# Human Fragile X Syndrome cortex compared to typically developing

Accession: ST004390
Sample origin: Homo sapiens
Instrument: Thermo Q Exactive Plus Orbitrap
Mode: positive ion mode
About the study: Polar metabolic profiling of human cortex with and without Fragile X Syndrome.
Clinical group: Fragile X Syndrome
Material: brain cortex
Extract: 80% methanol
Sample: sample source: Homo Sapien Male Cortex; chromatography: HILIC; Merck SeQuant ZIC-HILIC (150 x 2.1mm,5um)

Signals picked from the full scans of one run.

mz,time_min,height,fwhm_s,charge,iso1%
178.035,10.74,5.9e4,58,-,-
83.050,10.74,5.0e4,44,-,-
172.112,10.74,4.9e4,12,-,-
203.007,10.76,1.7e5,49,-,-
330.073,10.76,8.7e4,36,-,-
988.407,10.76,7.5e4,10,-,-
286.958,10.76,6.6e4,64,-,-
122.089,10.76,5.7e4,10,-,-
142.086,10.76,5.4e4,47,-,-
307.083,10.79,5.7e5,20,2,24
146.081,10.79,5.4e4,48,-,-
232.165,10.79,5.2e4,10,-,-
164.930,10.79,5.1e4,20,-,-
74.099,10.79,4.3e4,7,-,-
314.269,10.79,4.3e4,12,-,-
259.957,10.79,3.9e4,15,-,-
635.142,10.81,2.6e5,16,1,30
129.139,10.81,9.6e4,42,-,-
933.664,10.81,8.6e4,7,-,-
158.165,10.81,8.0e4,66,-,-
161.980,10.81,7.2e4,35,-,-
172.170,10.81,6.7e4,61,-,-
107.071,10.81,6.4e4,60,-,-
712.008,10.81,6.2e4,9,-,-
286.237,10.81,5.1e4,28,-,-
203.223,10.83,3.2e5,26,-,-
142.948,10.83,1.3e5,47,-,-
205.086,10.83,9.3e4,145,-,-
128.954,10.83,5.7e4,22,-,-
271.143,10.83,5.5e4,15,-,-
215.154,10.86,6.2e5,18,-,-
146.165,10.86,2.3e5,29,-,-
238.038,10.86,1.5e5,20,-,-
183.186,10.86,1.1e5,61,-,-
712.150,10.86,1.1e5,15,-,-
243.186,10.86,1.0e5,41,-,-
120.102,10.86,9.0e4,71,-,-
250.051,10.86,8.0e4,29,-,-
766.852,10.86,6.2e4,7,-,-
301.043,10.86,4.9e4,10,-,-
259.092,10.88,1.8e5,20,-,-
76.076,10.88,1.8e5,29,-,-
285.069,10.88,1.3e5,18,-,-
369.224,10.88,9.3e4,13,-,-
95.086,10.88,6.7e4,51,-,-
116.062,10.88,6.1e4,28,-,-
150.058,10.88,5.9e4,37,-,-
220.925,10.88,5.4e4,19,-,-
110.060,10.88,5.2e4,25,-,-
590.089,10.88,3.9e4,7,-,-
263.087,10.91,4.8e5,22,1,13
375.223,10.91,2.3e5,18,-,-
248.076,10.91,9.3e4,22,-,-
124.041,10.91,8.3e4,74,-,-
232.129,10.91,5.6e4,13,-,-
105.070,10.91,4.6e4,12,-,-
149.060,10.91,4.3e4,13,-,-
298.187,10.93,4.0e5,15,1,16
136.084,10.93,6.2e4,47,-,-
141.091,10.93,5.5e4,41,-,-
143.118,10.93,5.0e4,13,-,-
100.025,10.93,4.8e4,31,-,-
218.150,10.96,1.4e5,18,-,-
219.170,10.96,1.0e5,19,-,-
118.065,10.96,9.1e4,79,-,-
84.012,10.96,7.1e4,64,-,-
212.105,10.96,5.7e4,10,-,-
245.077,10.98,1.5e5,18,-,-
271.053,10.98,1.1e5,16,-,-
125.038,10.98,1.0e5,81,-,-
132.089,10.98,7.8e4,76,-,-
320.109,10.98,7.8e4,29,-,-
114.128,10.98,7.0e4,63,-,-
152.057,10.98,5.2e4,35,-,-
179.991,10.98,4.8e4,23,-,-
188.116,11.01,3.8e5,18,2,19
249.072,11.01,3.4e5,18,-,-
466.014,11.01,7.8e4,19,-,-
157.134,11.01,7.4e4,69,-,-
284.961,11.01,7.0e4,63,-,-
147.065,11.01,6.8e4,67,-,-
161.096,11.01,5.7e4,64,-,-
114.055,11.01,5.5e4,28,-,-
324.217,11.03,9.3e4,76,-,-
172.116,11.03,8.2e4,71,-,-
128.107,11.03,7.3e4,69,-,-
621.318,11.03,7.0e4,9,-,-
144.102,11.03,5.2e4,25,-,-
134.045,11.03,4.2e4,9,-,-
172.133,11.03,4.1e4,7,-,-
293.134,11.03,3.5e4,9,-,-
444.031,11.05,3.6e5,29,1,12
182.165,11.05,1.0e5,80,-,-
117.102,11.05,8.0e4,61,-,-
156.102,11.05,5.8e4,45,-,-
130.123,11.05,5.4e4,25,-,-
199.170,11.05,5.3e4,42,-,-
156.138,11.05,5.1e4,35,-,-
398.129,11.08,1.1e5,13,-,-
80.050,11.08,7.9e4,60,-,-
131.162,11.08,7.0e4,67,-,-
931.272,11.08,5.6e4,18,-,-
402.160,11.08,5.4e4,7,-,-
314.269,11.08,4.9e4,9,-,-
72.045,11.10,5.3e4,35,-,-
139.050,11.10,4.3e4,18,-,-
215.094,11.10,3.4e4,10,-,-
933.111,11.13,7.4e4,16,-,-
133.101,11.13,6.4e4,68,-,-
129.066,11.13,5.5e4,6,-,-
840.400,11.15,1.4e5,18,-,-
932.776,11.15,1.1e5,15,-,-
118.123,11.15,6.9e4,67,-,-
310.087,11.15,5.9e4,38,-,-
934.887,11.15,4.9e4,16,-,-
266.966,11.15,4.7e4,15,-,-
933.997,11.18,3.3e5,23,-,-
884.734,11.18,3.0e5,25,-,-
884.787,11.18,2.5e5,16,-,-
933.497,11.18,2.4e5,9,3,237
295.059,11.18,2.1e5,16,-,-
988.290,11.18,1.9e5,12,-,-
176.961,11.18,1.8e5,25,-,-
341.003,11.18,6.1e4,19,-,-
240.142,11.18,4.8e4,26,-,-
262.051,11.18,4.5e4,13,-,-
988.524,11.20,5.4e5,28,-,-
144.982,11.20,4.4e5,58,-,-
988.466,11.20,3.7e5,29,-,-
884.682,11.20,3.4e5,25,-,-
988.407,11.20,3.0e5,18,-,-
934.053,11.20,2.6e5,31,-,-
142.939,11.20,2.0e5,26,-,-
103.956,11.20,1.1e5,29,-,-
840.301,11.20,1.0e5,12,-,-
932.720,11.20,8.9e4,18,-,-
214.099,11.20,8.4e4,74,-,-
627.201,11.22,3.0e5,19,1,22
988.937,11.22,2.9e5,22,-,-
884.892,11.22,2.1e5,20,-,-
202.997,11.22,1.8e5,26,-,-
840.448,11.22,1.8e5,28,-,-
934.164,11.22,1.2e5,23,-,-
987.819,11.22,1.1e5,10,-,-
989.759,11.22,7.5e4,16,-,-
215.016,11.22,7.0e4,26,-,-
120.066,11.22,5.0e4,19,-,-
988.643,11.25,6.6e5,18,-,-
988.702,11.25,4.9e5,19,-,-
933.886,11.25,4.8e5,22,-,-
988.878,11.25,4.1e5,22,-,-
884.418,11.25,1.7e5,25,-,-
840.498,11.25,1.6e5,25,-,-
987.527,11.25,1.1e5,9,-,-
140.126,11.25,7.4e4,63,-,-
840.249,11.25,7.0e4,15,2,138
213.094,11.25,5.7e4,53,-,-
188.130,11.25,5.0e4,50,-,-
933.719,11.27,6.2e5,26,-,-
933.775,11.27,5.8e5,19,-,-
933.607,11.27,5.0e5,12,3,91
185.111,11.27,4.9e5,7,-,-
933.664,11.27,4.4e5,28,-,-
884.577,11.27,3.0e5,25,-,-
884.630,11.27,3.0e5,22,-,-
146.980,11.27,1.9e5,15,-,-
988.348,11.27,1.6e5,23,-,-
884.946,11.27,1.4e5,23,-,-
932.884,11.27,1.0e5,22,-,-
262.888,11.27,9.1e4,22,-,-
714.977,11.27,7.3e4,15,-,-
256.263,11.27,4.8e4,37,-,-
934.108,11.30,1.9e5,37,-,-
987.583,11.30,1.7e5,28,-,-
989.115,11.30,1.3e5,22,-,-
883.734,11.30,9.1e4,10,-,-
840.699,11.30,9.1e4,19,-,-
464.081,11.30,7.1e4,15,-,-
156.102,11.30,5.3e4,9,-,-
148.097,11.30,4.7e4,13,-,-
988.584,11.32,6.5e5,16,-,-
988.761,11.32,5.8e5,25,-,-
884.840,11.32,2.0e5,19,-,-
164.128,11.32,1.9e5,32,-,-
932.941,11.32,1.1e5,26,-,-
606.085,11.32,8.5e4,19,-,-
428.275,11.32,7.8e4,47,-,-
198.943,11.32,7.1e4,28,-,-
279.101,11.32,5.8e4,50,-,-
988.820,11.35,3.9e5,20,-,-
479.198,11.35,2.7e5,15,1,23
988.996,11.35,1.8e5,23,-,-
989.055,11.35,1.4e5,23,-,-
714.809,11.35,1.2e5,22,-,-
840.598,11.35,1.1e5,18,-,-
241.155,11.35,7.6e4,67,-,-
705.390,11.35,4.8e4,9,-,-
933.552,11.37,3.4e5,22,-,-
884.472,11.37,1.9e5,28,-,-
434.140,11.37,1.5e5,20,-,-
